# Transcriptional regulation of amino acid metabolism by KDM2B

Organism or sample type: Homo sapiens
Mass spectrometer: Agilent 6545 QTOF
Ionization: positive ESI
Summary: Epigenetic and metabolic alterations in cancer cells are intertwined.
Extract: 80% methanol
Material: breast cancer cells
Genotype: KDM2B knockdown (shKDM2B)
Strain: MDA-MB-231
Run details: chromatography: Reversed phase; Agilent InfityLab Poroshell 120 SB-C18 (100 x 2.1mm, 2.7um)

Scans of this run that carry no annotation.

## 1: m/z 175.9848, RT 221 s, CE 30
S (over 50%): 88.022, 130.033 | M (10 to 50%): 114.957, 117.980 | W (up to 10%): 116.972, 115.964, 131.036, 132.967, 89.025, 161.969, 161.009, 74.938, 86.006, 143.959

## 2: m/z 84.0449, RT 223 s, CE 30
S (over 50%): 84.045 | M (10 to 50%): 56.051 | W (up to 10%): 55.055, 53.003, 71.952

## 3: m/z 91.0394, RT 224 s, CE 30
S (over 50%): 72.082 | W (up to 10%): 73.085, 72.938, 55.935, 70.066, 65.039

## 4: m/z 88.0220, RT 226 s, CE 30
S (over 50%): 70.066 | W (up to 10%): 72.999, 69.071, 56.050, 68.050

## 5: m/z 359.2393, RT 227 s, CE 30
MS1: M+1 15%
S (over 50%): 359.239, 116.071 | M (10 to 50%): 246.157, 342.214, 88.040, 70.066, 183.124, 157.109, 231.098 | W (up to 10%): 60.057, 229.128, 211.119, 57.071, 228.148, 71.086, 112.040, 343.218, 169.097

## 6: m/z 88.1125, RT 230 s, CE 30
S (over 50%): 70.066 | W (up to 10%): 72.999, 72.045, 56.050, 68.050, 69.071, 71.069

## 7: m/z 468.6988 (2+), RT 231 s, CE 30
S (over 50%): 129.102 | M (10 to 50%): 69.776, 148.060, 84.081, 110.072, 356.140, 191.086, 102.055, 292.139, 327.665, 276.156 | W (up to 10%): 503.175, 396.189, 404.700, 127.087, 216.135, 436.696, 130.049

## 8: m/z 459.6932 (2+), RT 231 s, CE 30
S (over 50%): 129.103 | M (10 to 50%): 84.081, 148.060, 310.099, 70.368, 110.072, 413.681, 216.132, 130.051 | W (up to 10%): 528.166, 276.156, 102.055, 457.129, 243.087, 445.687, 359.659, 427.697, 349.156

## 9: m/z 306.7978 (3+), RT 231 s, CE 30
S (over 50%): 129.102 | M (10 to 50%): 102.055, 84.045, 155.571, 338.131, 130.051, 110.072, 310.099, 169.568, 216.135, 148.060, 74.006, 274.161, 243.044, 72.871, 363.184, 276.156, 515.449

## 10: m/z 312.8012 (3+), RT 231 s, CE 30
S (over 50%): 129.102, 91.055, 74.061, 84.081 | M (10 to 50%): 71.591, 130.049, 102.055, 363.184, 292.139, 213.123, 216.135, 149.023, 110.072, 125.930, 161.299, 197.128, 90.485, 890.370

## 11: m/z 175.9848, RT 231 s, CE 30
S (over 50%): 88.022, 130.033 | M (10 to 50%): 114.957, 117.980 | W (up to 10%): 115.964, 116.971, 131.036, 132.967, 161.971, 161.009, 143.959, 86.007, 89.025

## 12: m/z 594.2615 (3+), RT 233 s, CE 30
S (over 50%): 217.082 | M (10 to 50%): 181.062, 346.090, 245.076, 129.101, 136.061, 596.313, 748.381, 199.072, 185.054, 1092.549, 187.108, 231.061, 492.234, 546.788, 561.913, 218.086, 489.264

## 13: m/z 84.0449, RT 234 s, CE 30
S (over 50%): 84.045 | M (10 to 50%): 56.050 | W (up to 10%): 55.055, 71.953

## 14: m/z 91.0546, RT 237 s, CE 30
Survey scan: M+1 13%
S (over 50%): 91.055, 72.082 | M (10 to 50%): 65.039 | W (up to 10%): 72.938, 59.031

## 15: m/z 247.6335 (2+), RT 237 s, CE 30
S (over 50%): 120.081 | M (10 to 50%): 129.102, 84.081, 347.190 | W (up to 10%): 121.084, 240.135, 201.087, 90.056, 118.087, 102.055, 311.174, 103.055, 72.082, 130.106, 258.142, 276.156, 98.097, 348.199

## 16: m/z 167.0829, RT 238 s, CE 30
S (over 50%): 120.081 | M (10 to 50%): 121.085 | W (up to 10%): 131.050, 149.059

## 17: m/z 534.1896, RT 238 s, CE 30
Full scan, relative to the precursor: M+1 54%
S (over 50%): 369.112, 222.043 | M (10 to 50%): 240.054, 351.101 | W (up to 10%): 370.116, 387.125, 204.035, 120.081, 166.087, 230.006, 341.326, 71.958

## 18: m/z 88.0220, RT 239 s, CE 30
S (over 50%): 70.066 | M (10 to 50%): 69.071, 72.999 | W (up to 10%): 56.050, 68.050

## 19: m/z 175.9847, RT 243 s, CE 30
S (over 50%): 88.022, 130.033 | M (10 to 50%): 114.957, 117.980 | W (up to 10%): 115.964, 131.036, 132.967, 116.972, 89.025, 161.968, 161.009, 143.959, 86.006

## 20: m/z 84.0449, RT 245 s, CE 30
S (over 50%): 84.045 | M (10 to 50%): 56.050 | W (up to 10%): 55.055, 53.003, 57.034

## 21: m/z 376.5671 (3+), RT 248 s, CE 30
S (over 50%): 129.102, 201.122, 716.401 | M (10 to 50%): 358.704, 86.097, 84.081, 143.117, 717.401, 619.349, 359.206, 148.060 | W (up to 10%): 532.323, 229.118, 171.113, 308.181, 404.263, 130.106, 299.208

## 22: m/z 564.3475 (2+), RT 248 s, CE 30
S (over 50%): 129.102, 716.401, 886.511 | M (10 to 50%): 717.403, 327.204, 84.081, 242.187, 887.509, 815.475, 228.135, 313.225, 358.703, 699.378 | W (up to 10%): 299.207, 86.097, 615.364, 507.811, 816.466

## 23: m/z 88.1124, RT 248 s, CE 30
S (over 50%): 70.066 | W (up to 10%): 72.999, 56.051, 72.045, 69.071, 68.050

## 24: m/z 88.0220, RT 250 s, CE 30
S (over 50%): 70.066 | W (up to 10%): 72.999, 69.071, 56.051

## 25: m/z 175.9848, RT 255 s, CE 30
S (over 50%): 88.022, 130.033 | M (10 to 50%): 114.957, 117.980 | W (up to 10%): 115.964, 116.972, 132.967, 131.036, 161.009, 89.026, 161.969, 143.959, 86.007

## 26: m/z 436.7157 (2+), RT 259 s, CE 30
S (over 50%): 136.076 | M (10 to 50%): 576.323, 356.203, 129.102, 120.081, 465.255, 370.197, 287.150, 356.703, 84.081 | W (up to 10%): 577.322, 448.231, 134.045, 137.080, 304.178, 436.722, 361.692, 297.108

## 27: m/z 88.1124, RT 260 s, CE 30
S (over 50%): 70.066 | W (up to 10%): 72.999, 56.050, 72.045, 69.071, 71.069, 68.050

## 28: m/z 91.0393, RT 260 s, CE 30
S (over 50%): 72.082 | W (up to 10%): 59.031, 70.066, 72.938, 74.061, 86.113

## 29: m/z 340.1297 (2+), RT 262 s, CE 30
S (over 50%): 106.051, 220.091, 56.050, 74.061, 60.045, 292.139 | M (10 to 50%): 356.140, 241.613, 209.614, 375.178, 110.072, 244.600, 276.130, 174.094, 321.111, 209.103, 290.616, 70.066

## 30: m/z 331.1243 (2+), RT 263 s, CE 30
S (over 50%): 98.985, 338.131, 56.050, 243.088 | M (10 to 50%): 310.094, 211.087, 232.608, 106.051, 104.053, 110.072, 176.990, 243.588, 169.568, 299.129, 155.571, 197.089 | W (up to 10%): 60.045, 339.130

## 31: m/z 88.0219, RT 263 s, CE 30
S (over 50%): 70.066 | W (up to 10%): 72.999, 69.071, 68.050, 56.050

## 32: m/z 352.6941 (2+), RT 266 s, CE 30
S (over 50%): 86.097, 442.306, 357.213, 134.045, 74.061 | M (10 to 50%): 84.081, 235.094, 159.078, 470.298, 141.066, 272.177, 88.040, 543.348, 571.345, 179.110, 443.305, 413.239, 217.082

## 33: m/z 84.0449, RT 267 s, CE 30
S (over 50%): 84.045 | M (10 to 50%): 56.050 | W (up to 10%): 55.055, 71.952, 53.003

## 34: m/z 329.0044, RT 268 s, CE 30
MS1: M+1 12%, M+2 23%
S (over 50%): 98.984 | W (up to 10%): 174.993, 176.990

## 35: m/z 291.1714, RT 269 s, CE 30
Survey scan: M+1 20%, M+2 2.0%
S (over 50%): 228.104, 246.116 | M (10 to 50%): 186.094, 210.093, 227.108, 157.068 | W (up to 10%): 245.120, 276.078, 173.081, 129.072, 184.864

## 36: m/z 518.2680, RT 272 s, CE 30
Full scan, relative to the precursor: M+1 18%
S (over 50%): 210.092 | M (10 to 50%): 228.105, 455.196, 209.097, 437.189 | W (up to 10%): 246.117, 202.108, 227.108, 211.099, 254.103, 129.102, 454.204, 303.279, 338.155, 186.196

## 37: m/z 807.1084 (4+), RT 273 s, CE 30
S (over 50%): 923.415, 231.098, 259.092, 489.264, 1903.359, 241.083, 2517.618 | M (10 to 50%): 340.365, 543.012, 312.124, 372.184, 383.987, 276.052

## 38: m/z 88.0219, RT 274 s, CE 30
S (over 50%): 70.066 | W (up to 10%): 72.999, 69.071, 56.050, 68.050

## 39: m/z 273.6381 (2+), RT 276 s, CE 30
S (over 50%): 304.163, 209.117, 86.097, 187.091 | M (10 to 50%): 273.641, 119.027, 185.128, 159.095, 157.134, 209.620, 74.006, 417.247, 161.093, 175.120, 244.115, 70.066, 286.152 | W (up to 10%): 102.055

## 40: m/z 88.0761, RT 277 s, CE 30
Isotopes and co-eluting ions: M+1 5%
S (over 50%): 88.076 | M (10 to 50%): 70.066 | W (up to 10%): 72.999, 69.071, 56.050, 68.050

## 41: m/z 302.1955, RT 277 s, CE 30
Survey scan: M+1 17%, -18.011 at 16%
S (over 50%): 102.091, 302.195 | M (10 to 50%): 123.117 | W (up to 10%): 62.061, 128.108, 86.097, 57.070, 71.086, 81.071, 84.081, 103.096

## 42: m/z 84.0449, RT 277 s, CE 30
S (over 50%): 84.045 | M (10 to 50%): 56.050 | W (up to 10%): 55.055

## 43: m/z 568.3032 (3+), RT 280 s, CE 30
S (over 50%): 129.103, 1067.538, 186.124, 225.096 | M (10 to 50%): 1068.532, 1180.596, 290.160, 173.129, 130.086, 749.723, 910.694, 406.404, 422.873, 754.378, 197.104, 443.801, 270.786, 220.396

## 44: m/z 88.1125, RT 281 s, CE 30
S (over 50%): 70.066 | W (up to 10%): 72.999, 56.051, 69.071, 72.045, 68.050

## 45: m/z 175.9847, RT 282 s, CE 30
S (over 50%): 88.022, 130.033 | M (10 to 50%): 114.957, 117.980 | W (up to 10%): 115.964, 116.972, 131.036, 132.967, 87.027, 161.009, 159.047, 161.969, 89.025, 143.959, 86.006, 72.082

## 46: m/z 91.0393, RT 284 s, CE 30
S (over 50%): 72.082 | M (10 to 50%): 70.066 | W (up to 10%): 59.031, 72.938, 65.039, 73.085, 87.124, 58.896, 51.969

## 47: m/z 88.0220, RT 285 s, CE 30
S (over 50%): 70.066 | W (up to 10%): 69.071, 72.999, 56.050, 68.050

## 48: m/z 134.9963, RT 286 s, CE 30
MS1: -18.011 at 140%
S (over 50%): 84.960, 107.049 | M (10 to 50%): 91.055, 95.050

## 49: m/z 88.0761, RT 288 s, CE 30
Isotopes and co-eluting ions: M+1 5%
S (over 50%): 88.076 | M (10 to 50%): 70.066 | W (up to 10%): 72.999, 69.071, 56.050, 68.050, 72.045

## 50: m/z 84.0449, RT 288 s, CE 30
S (over 50%): 84.045 | M (10 to 50%): 56.050 | W (up to 10%): 55.055, 71.952

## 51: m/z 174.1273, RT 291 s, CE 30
S (over 50%): 88.022, 130.033, 174.127, 159.013 | M (10 to 50%): 113.964, 160.014, 141.959, 72.938, 161.009 | W (up to 10%): 90.948, 131.974, 116.967, 130.981, 156.997, 144.997, 97.970, 132.080, 127.076

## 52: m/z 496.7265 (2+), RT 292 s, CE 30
S (over 50%): 136.076 | M (10 to 50%): 299.140, 129.102 | W (up to 10%): 477.245, 137.080, 226.118, 481.235, 297.157, 119.050, 666.317, 243.145, 84.082, 314.184, 459.240, 406.210, 147.045, 300.143, 91.055

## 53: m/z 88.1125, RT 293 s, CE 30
S (over 50%): 70.066 | W (up to 10%): 72.999, 72.045, 69.071, 56.050, 68.050

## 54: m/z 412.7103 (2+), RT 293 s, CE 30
S (over 50%): 136.076 | M (10 to 50%): 291.166, 265.117 | W (up to 10%): 515.285, 204.134, 129.102, 147.045, 404.252, 137.080, 661.356, 84.081, 101.072, 117.074, 258.110, 202.086, 643.347, 514.293, 532.311

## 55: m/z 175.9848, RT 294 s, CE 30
S (over 50%): 88.022, 130.033 | M (10 to 50%): 114.957, 117.980 | W (up to 10%): 115.964, 116.973, 132.967, 131.036, 161.009, 161.971, 89.025, 143.959, 84.961, 74.938, 95.017, 86.007

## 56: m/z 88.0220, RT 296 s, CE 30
S (over 50%): 70.066 | W (up to 10%): 69.071, 72.999, 56.051, 68.050

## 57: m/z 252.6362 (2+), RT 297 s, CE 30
S (over 50%): 86.097, 88.040, 129.102 | M (10 to 50%): 213.620, 69.673, 84.081, 98.985, 190.619, 320.124, 240.134, 260.195, 132.102, 296.125, 186.119, 195.114, 70.030, 197.117, 371.226

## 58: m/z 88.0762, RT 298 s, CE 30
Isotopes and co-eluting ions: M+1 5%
S (over 50%): 88.076 | M (10 to 50%): 70.066 | W (up to 10%): 72.999, 69.071, 56.050

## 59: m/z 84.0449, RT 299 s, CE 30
S (over 50%): 84.045 | M (10 to 50%): 56.050 | W (up to 10%): 55.055, 71.952

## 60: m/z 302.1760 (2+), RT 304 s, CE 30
S (over 50%): 72.082 | M (10 to 50%): 504.279, 375.233, 201.125, 155.043, 175.120, 86.097, 102.092 | W (up to 10%): 73.085, 245.124, 71.400, 55.055, 123.117, 57.071, 486.271, 185.164, 229.121, 56.179

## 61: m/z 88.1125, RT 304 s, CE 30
S (over 50%): 70.066 | W (up to 10%): 72.999, 72.045, 56.050, 69.071, 71.069, 68.050

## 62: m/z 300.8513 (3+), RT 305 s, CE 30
S (over 50%): 86.097 | M (10 to 50%): 129.102, 459.250, 322.189 | W (up to 10%): 230.128, 175.120, 337.687, 460.250, 674.366, 587.342, 216.135, 110.072, 84.082, 70.811, 87.101, 199.181, 231.125, 285.136

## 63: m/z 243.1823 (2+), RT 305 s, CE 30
S (over 50%): 102.091, 302.195, 243.185 | M (10 to 50%): 123.117, 62.061, 69.880, 424.308 | W (up to 10%): 303.199, 425.308, 81.071, 128.106, 95.086, 105.034, 57.071, 124.120, 103.095, 59.814, 58.066

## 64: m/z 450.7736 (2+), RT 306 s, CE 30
S (over 50%): 86.097, 674.371 | M (10 to 50%): 199.181, 129.102, 459.249, 675.380, 394.229, 175.118, 587.342, 337.689, 216.135 | W (up to 10%): 787.460, 460.250, 110.072, 322.188, 200.184, 84.081, 335.184

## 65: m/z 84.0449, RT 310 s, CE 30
S (over 50%): 84.045 | M (10 to 50%): 56.050 | W (up to 10%): 55.055

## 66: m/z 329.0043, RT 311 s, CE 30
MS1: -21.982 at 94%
S (over 50%): 98.985 | W (up to 10%): 130.065, 174.993, 176.990, 116.071

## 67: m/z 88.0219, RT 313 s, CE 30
S (over 50%): 70.066 | W (up to 10%): 72.999, 69.071, 56.050, 68.050

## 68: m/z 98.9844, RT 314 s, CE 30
S (over 50%): 98.985 | W (up to 10%): 71.050, 81.071, 55.055, 70.066, 56.050, 83.086, 69.034, 53.039, 58.029

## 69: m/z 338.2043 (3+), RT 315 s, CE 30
S (over 50%): 338.208, 175.118 | M (10 to 50%): 428.757, 86.097, 387.199, 409.265, 313.709, 474.233, 332.529, 112.087, 213.649, 194.102, 419.748, 477.285, 70.891, 429.253, 522.354, 270.191

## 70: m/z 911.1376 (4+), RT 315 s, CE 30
S (over 50%): 990.466, 924.107, 989.786, 977.527, 966.091, 302.100, 492.234, 417.125 | M (10 to 50%): 990.111, 894.415, 1092.549, 966.433, 2259.048, 748.381, 966.803, 923.096, 918.062, 284.556

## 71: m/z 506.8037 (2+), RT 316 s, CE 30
S (over 50%): 175.118, 497.803, 498.297 | M (10 to 50%): 136.062, 485.797, 489.778, 476.792, 498.793, 506.804, 489.287, 838.478, 88.076, 477.285, 419.748, 410.026, 821.470, 486.291, 71.334

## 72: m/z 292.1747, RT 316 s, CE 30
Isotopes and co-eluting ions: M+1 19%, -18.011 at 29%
S (over 50%): 149.023, 86.097, 163.807, 289.309

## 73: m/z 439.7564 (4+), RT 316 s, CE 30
S (over 50%): 173.129, 129.103 | M (10 to 50%): 670.908, 618.384, 174.131, 216.099, 171.075, 671.403, 618.880 | W (up to 10%): 128.106, 234.143, 181.061, 201.123, 1124.219, 1425.544, 485.448, 1120.510, 240.134

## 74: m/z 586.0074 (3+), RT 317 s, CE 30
S (over 50%): 173.129 | M (10 to 50%): 129.103, 201.123, 778.958, 725.928, 778.463 | W (up to 10%): 240.134, 216.096, 258.142, 670.908, 553.915, 1107.672, 536.059, 234.143, 484.243, 662.387, 900.356, 284.161
